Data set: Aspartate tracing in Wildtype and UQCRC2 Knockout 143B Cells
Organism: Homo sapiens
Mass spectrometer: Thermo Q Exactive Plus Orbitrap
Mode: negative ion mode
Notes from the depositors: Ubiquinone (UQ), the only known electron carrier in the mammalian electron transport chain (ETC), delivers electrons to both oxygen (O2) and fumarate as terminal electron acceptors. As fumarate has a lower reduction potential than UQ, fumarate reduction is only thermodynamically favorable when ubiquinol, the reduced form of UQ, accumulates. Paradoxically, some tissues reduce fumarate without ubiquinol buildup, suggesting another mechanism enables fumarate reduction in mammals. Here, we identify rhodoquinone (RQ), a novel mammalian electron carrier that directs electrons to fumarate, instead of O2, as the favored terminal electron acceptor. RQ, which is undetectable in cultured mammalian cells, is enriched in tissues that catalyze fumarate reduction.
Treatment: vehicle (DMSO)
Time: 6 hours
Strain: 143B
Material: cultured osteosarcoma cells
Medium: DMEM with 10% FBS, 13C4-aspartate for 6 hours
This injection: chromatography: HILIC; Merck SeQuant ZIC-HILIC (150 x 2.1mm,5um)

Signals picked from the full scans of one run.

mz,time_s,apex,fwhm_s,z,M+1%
108.019,770,3.5e4,10,-,-
184.097,770,3.1e4,49,-,-
149.060,770,2.7e4,28,-,-
402.984,770,2.5e4,15,-,-
159.526,772,4.2e4,17,-,-
364.013,772,3.7e4,13,-,-
217.853,772,2.9e4,25,-,-
191.107,772,2.6e4,7,-,-
294.831,772,8.8e4,17,-,-
209.008,773,1.4e5,20,-,-
147.066,773,4.2e4,9,-,-
123.080,773,3.6e4,9,-,-
186.084,773,2.7e4,33,-,-
206.046,773,2.6e4,22,-,-
165.018,775,1.2e5,23,-,-
145.050,775,1.1e5,25,-,-
175.061,775,5.3e4,9,-,-
133.051,775,4.3e4,25,-,-
151.075,775,3.7e4,32,-,-
162.066,775,3.6e4,12,-,-
108.020,775,3.6e4,12,-,-
196.928,775,2.9e4,7,-,-
91.930,775,2.7e4,29,-,-
158.892,775,2.5e4,9,-,-
90.922,776,2.7e4,6,-,-
116.933,777,3.9e4,6,-,-
105.018,777,3.0e4,10,-,-
187.107,777,2.3e4,15,-,-
99.924,779,1.7e5,29,-,-
153.055,779,3.8e4,15,-,-
137.096,779,3.1e4,9,-,-
75.993,779,3.0e4,28,-,-
137.890,779,2.9e4,6,-,-
125.899,779,2.8e4,12,-,-
157.113,779,2.6e4,10,-,-
157.128,780,6.8e4,46,-,-
195.138,780,3.2e4,26,-,-
116.923,780,2.9e4,15,-,-
131.081,782,2.1e5,9,-,-
139.006,782,3.4e4,54,-,-
